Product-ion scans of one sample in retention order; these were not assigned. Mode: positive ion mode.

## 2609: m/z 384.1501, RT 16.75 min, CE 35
major (above 10% of base peak) at m/z 348.8358 366.1335 366.8570.

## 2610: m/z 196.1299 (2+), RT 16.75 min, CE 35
major (above 10% of base peak) at m/z 166.6968.
minor (below 10%) at m/z 154.8916 332.2478.

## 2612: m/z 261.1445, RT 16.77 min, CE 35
major (above 10% of base peak) at m/z 132.1488 244.1855.
minor (below 10%) at m/z 133.0837 198.0885 243.0895.

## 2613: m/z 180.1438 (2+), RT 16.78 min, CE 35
major (above 10% of base peak) at m/z 114.1433 218.1780 246.1509.
minor (below 10%) at m/z 72.1770 120.0819.

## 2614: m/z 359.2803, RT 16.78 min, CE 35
major (above 10% of base peak) at m/z 114.1288 244.1168 300.2836 314.3506.
minor (below 10%) at m/z 272.2902 286.3227.

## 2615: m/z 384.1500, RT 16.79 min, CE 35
major (above 10% of base peak) at m/z 348.2026 348.9767 366.1618 366.8549.

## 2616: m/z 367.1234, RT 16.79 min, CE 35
major (above 10% of base peak) at m/z 230.9256 348.1294 348.9538.
minor (below 10%) at m/z 277.1222 307.2105 322.8553 337.8481 358.3224.

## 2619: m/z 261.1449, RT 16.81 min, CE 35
major (above 10% of base peak) at m/z 132.1325 244.1084.
minor (below 10%) at m/z 198.1791 243.1344.

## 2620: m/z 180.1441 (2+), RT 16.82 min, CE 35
major (above 10% of base peak) at m/z 114.1904 218.1943 246.1873.
minor (below 10%) at m/z 72.1596 120.1423 286.1844.

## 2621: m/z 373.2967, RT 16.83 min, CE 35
major (above 10% of base peak) at m/z 244.2227 286.2770 314.2141.

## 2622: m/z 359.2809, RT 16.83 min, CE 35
major (above 10% of base peak) at m/z 114.1507 244.2332 272.2682 300.2255 314.2104.
minor (below 10%) at m/z 286.2104 340.9257.

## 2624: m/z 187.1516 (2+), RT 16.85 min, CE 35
major (above 10% of base peak) at m/z 58.1717 59.1589 60.1868 286.2132 287.2394 314.2234 315.1732.
minor (below 10%) at m/z 145.9561 157.8360 216.2057 300.3527.

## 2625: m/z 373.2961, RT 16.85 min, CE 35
major (above 10% of base peak) at m/z 244.2146 286.2781 314.2257.

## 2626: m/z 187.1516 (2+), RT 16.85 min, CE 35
major (above 10% of base peak) at m/z 58.1633 59.2010 60.1779 157.8341 216.2188 286.2347 287.2013 314.2444 315.2444.
minor (below 10%) at m/z 145.9619 300.2289 316.1920.

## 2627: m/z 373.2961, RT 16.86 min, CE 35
major (above 10% of base peak) at m/z 244.2557 286.2855 314.2944 315.2701.
minor (below 10%) at m/z 245.2705.

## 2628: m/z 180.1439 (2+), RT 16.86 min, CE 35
major (above 10% of base peak) at m/z 114.1734 218.1869 246.2012 286.1840.
minor (below 10%) at m/z 58.2178 72.2381 115.3037 120.1597 216.2228 247.2866 300.2367.

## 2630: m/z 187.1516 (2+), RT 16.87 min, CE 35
major (above 10% of base peak) at m/z 58.2147 59.1844 60.1721 157.6980 216.2870 286.1896 287.2171 300.2746 314.2754 315.2946.
minor (below 10%) at m/z 201.2433 218.2699 244.1053 316.2752.

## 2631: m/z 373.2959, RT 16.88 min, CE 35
major (above 10% of base peak) at m/z 244.2203 286.2825 314.2135.

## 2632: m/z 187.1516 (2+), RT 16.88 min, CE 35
major (above 10% of base peak) at m/z 58.1320 59.2064 60.2257 216.2001 286.1892 287.2491 314.2497 315.1869.
minor (below 10%) at m/z 157.7348 300.2451 316.2581.

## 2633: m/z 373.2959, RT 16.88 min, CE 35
major (above 10% of base peak) at m/z 244.2584 286.2462 314.2756 315.2614.
minor (below 10%) at m/z 245.2105.

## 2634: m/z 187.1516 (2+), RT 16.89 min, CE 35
major (above 10% of base peak) at m/z 58.1610 59.1961 60.2061 157.8485 216.2205 286.2091 287.2053 314.2536 315.1863.
minor (below 10%) at m/z 300.2306 316.2086.

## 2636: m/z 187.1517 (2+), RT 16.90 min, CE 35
major (above 10% of base peak) at m/z 58.2345 59.2145 60.2602 157.7749 216.2493 286.2297 287.3194 314.2251 315.2267.
minor (below 10%) at m/z 300.3319.

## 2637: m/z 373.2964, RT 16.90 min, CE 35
major (above 10% of base peak) at m/z 244.2168 286.2359 314.2251.

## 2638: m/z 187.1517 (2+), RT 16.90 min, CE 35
major (above 10% of base peak) at m/z 58.1448 59.1700 60.2074 216.2570 286.2097 287.2537 314.2299 315.1824.
minor (below 10%) at m/z 157.6720 244.2647 300.3043 302.3643 316.3166.

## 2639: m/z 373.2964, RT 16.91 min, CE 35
major (above 10% of base peak) at m/z 244.2244 314.2982.
minor (below 10%) at m/z 286.3124 315.2684.

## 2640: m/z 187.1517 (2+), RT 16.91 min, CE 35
major (above 10% of base peak) at m/z 58.1828 59.1704 60.1743 157.8806 216.1400 286.2044 287.2249 314.3432 315.2429.
minor (below 10%) at m/z 201.1619 217.2124 244.3188 288.3329 300.2373 316.3321.

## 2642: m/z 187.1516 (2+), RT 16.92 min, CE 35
major (above 10% of base peak) at m/z 58.1523 59.1973 60.3031 216.1641 286.2243 287.2198 300.2272 314.2361 315.0965.
minor (below 10%) at m/z 129.7002 157.7044 201.1631 218.3106 244.2873 288.2576 302.3755 316.2632.

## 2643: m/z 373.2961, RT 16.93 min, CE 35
major (above 10% of base peak) at m/z 244.2155 286.2669 314.2325.

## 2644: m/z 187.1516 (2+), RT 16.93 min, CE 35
major (above 10% of base peak) at m/z 58.1780 59.1853 60.1426 216.2250 286.2130 287.2985 314.2136.
minor (below 10%) at m/z 157.6445 244.2152 300.2383 315.2522 316.3119.

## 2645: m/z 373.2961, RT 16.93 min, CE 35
major (above 10% of base peak) at m/z 244.1965 286.3118 314.1937 315.2869.
minor (below 10%) at m/z 245.2493.

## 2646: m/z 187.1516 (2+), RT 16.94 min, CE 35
major (above 10% of base peak) at m/z 58.1140 59.1890 60.1997 157.8689 216.1599 286.2324 287.2149 314.2538 315.2800.
minor (below 10%) at m/z 201.0888 217.1648 244.2175 288.1991 300.2054 301.2556 316.2469.

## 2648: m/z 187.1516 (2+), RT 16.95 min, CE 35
major (above 10% of base peak) at m/z 58.1947 59.1975 60.2667 216.1907 286.2262 287.3943 314.2709.
minor (below 10%) at m/z 157.7168 300.3037 315.3487.

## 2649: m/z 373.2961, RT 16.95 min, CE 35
major (above 10% of base peak) at m/z 244.1935 286.2444 314.2083.

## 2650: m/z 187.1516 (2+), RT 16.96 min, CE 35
major (above 10% of base peak) at m/z 58.1647 59.1665 60.2341 157.8340 216.1729 286.2031 287.2073 300.3396 314.2500 315.2564.

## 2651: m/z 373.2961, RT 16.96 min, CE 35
major (above 10% of base peak) at m/z 244.1872 286.2852 314.2228 315.2260.
minor (below 10%) at m/z 245.2661.

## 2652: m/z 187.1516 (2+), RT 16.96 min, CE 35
major (above 10% of base peak) at m/z 58.1604 59.1772 60.2092 157.8823 216.1913 217.2357 286.2545 287.2338 314.2311 315.2458 316.2171.
minor (below 10%) at m/z 120.0505 218.2160 244.2178 288.2301 300.2664 301.2883 317.3351.

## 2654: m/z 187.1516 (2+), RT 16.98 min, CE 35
major (above 10% of base peak) at m/z 58.1650 59.1805 60.2058 286.1925 287.2984 314.2335.
minor (below 10%) at m/z 157.7404 216.2323 300.2889 315.2851.

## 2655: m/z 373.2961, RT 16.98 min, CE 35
major (above 10% of base peak) at m/z 244.2154 286.2690 314.2124.

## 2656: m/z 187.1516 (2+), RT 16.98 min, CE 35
major (above 10% of base peak) at m/z 58.1717 59.1362 60.1803 216.2283 286.1857 287.2407 314.2205 315.1707.
minor (below 10%) at m/z 157.7701 244.2714 300.2619 316.2631.

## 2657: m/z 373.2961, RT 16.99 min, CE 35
major (above 10% of base peak) at m/z 244.2150 286.3123 314.2613.
minor (below 10%) at m/z 245.2132 315.2539.

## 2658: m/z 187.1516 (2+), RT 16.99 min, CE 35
major (above 10% of base peak) at m/z 58.1533 59.2160 60.1939 157.8561 216.1818 286.2589 287.2175 314.2132 315.2677.
minor (below 10%) at m/z 217.2655 244.2132 288.2447 300.2155 316.2561.

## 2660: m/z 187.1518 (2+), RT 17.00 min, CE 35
major (above 10% of base peak) at m/z 58.1797 59.1887 60.1989 157.7373 216.2088 286.2603 287.2696 314.2526 315.2217.
minor (below 10%) at m/z 300.2807 316.2545.

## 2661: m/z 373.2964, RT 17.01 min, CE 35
major (above 10% of base peak) at m/z 244.2345 286.2476 314.2233.

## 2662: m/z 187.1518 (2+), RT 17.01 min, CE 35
major (above 10% of base peak) at m/z 58.1959 59.1771 60.1557 216.1862 286.2224 287.2256 314.2856 315.2758.
minor (below 10%) at m/z 157.6564 244.1479 300.3069 316.2437.

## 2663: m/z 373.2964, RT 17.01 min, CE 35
major (above 10% of base peak) at m/z 244.2370 286.3278 314.2358.
minor (below 10%) at m/z 245.1950 315.2776.

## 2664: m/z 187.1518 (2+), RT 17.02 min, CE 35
major (above 10% of base peak) at m/z 58.1711 59.1915 60.1928 157.8511 216.1799 286.2074 287.1913 314.2640 315.2040.
minor (below 10%) at m/z 217.1996 244.1441 288.2763 300.2853 316.2147.

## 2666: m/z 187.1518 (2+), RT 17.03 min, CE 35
major (above 10% of base peak) at m/z 58.2099 59.1985 60.1986 157.6987 216.1435 286.2084 287.1849 314.2554 315.2451.
minor (below 10%) at m/z 129.6748 201.3116 244.1953 288.1675 300.2430 316.2812.

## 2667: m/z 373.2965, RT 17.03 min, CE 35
major (above 10% of base peak) at m/z 244.2272 286.2811 314.2664.

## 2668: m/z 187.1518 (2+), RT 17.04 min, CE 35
major (above 10% of base peak) at m/z 58.2207 59.2027 60.1647 216.1689 286.1967 287.2582 314.2317 315.1907.
minor (below 10%) at m/z 145.9709 157.6222 244.2169 300.2497 316.2530.

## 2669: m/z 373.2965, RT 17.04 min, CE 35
major (above 10% of base peak) at m/z 244.2319 286.3035 314.2294 315.2243.
minor (below 10%) at m/z 245.2291.

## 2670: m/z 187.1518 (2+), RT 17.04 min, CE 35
major (above 10% of base peak) at m/z 58.1878 59.1779 60.2008 216.1906 286.2302 287.2419 314.2090 315.2261.
minor (below 10%) at m/z 157.6596 244.2562 300.2348 316.2446.

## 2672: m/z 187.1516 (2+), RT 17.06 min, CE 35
major (above 10% of base peak) at m/z 58.1348 59.1545 60.1907 216.1553 272.2194 286.2070 287.2985 314.1637 315.2060.
minor (below 10%) at m/z 145.9810 157.7057 244.0832 300.2802 316.3477.

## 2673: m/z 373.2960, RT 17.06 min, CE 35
major (above 10% of base peak) at m/z 244.2375 286.2949 314.2220.

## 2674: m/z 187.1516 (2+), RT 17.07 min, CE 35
major (above 10% of base peak) at m/z 58.1966 59.1574 60.1759 216.2218 272.2041 286.2003 287.2437 314.2567 315.1877.
minor (below 10%) at m/z 146.1352 157.7281 300.1909 316.3057.

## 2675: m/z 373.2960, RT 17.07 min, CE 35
major (above 10% of base peak) at m/z 244.2313 286.3033 314.2635 315.2913.
minor (below 10%) at m/z 245.2481.

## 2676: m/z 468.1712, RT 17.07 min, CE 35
major (above 10% of base peak) at m/z 220.2005.
minor (below 10%) at m/z 202.2300 450.1794.

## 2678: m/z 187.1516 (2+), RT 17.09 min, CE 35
major (above 10% of base peak) at m/z 58.1935 59.1725 60.1563 216.1802 272.2118 273.1832 286.2232 287.3047 314.2740.
minor (below 10%) at m/z 146.0102 157.6989 300.2575 302.3233 315.2737 316.2681.

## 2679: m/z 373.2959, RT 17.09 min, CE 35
major (above 10% of base peak) at m/z 244.1941 314.2269.
minor (below 10%) at m/z 286.3482.

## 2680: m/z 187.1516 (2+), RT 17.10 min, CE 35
major (above 10% of base peak) at m/z 58.1768 59.1937 272.2131 273.2493 286.2175 314.2665.
minor (below 10%) at m/z 60.1856 145.9235 157.6571 216.1271 287.2660 315.2882.

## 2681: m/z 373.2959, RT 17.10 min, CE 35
major (above 10% of base peak) at m/z 244.2362 314.2498 315.2758.
minor (below 10%) at m/z 286.3083.

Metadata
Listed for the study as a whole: Physcomitrium patens, blank sample
MS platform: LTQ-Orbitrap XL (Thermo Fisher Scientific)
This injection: strain: Gransden; treatment: control; organism: Physcomitrium patens
Title: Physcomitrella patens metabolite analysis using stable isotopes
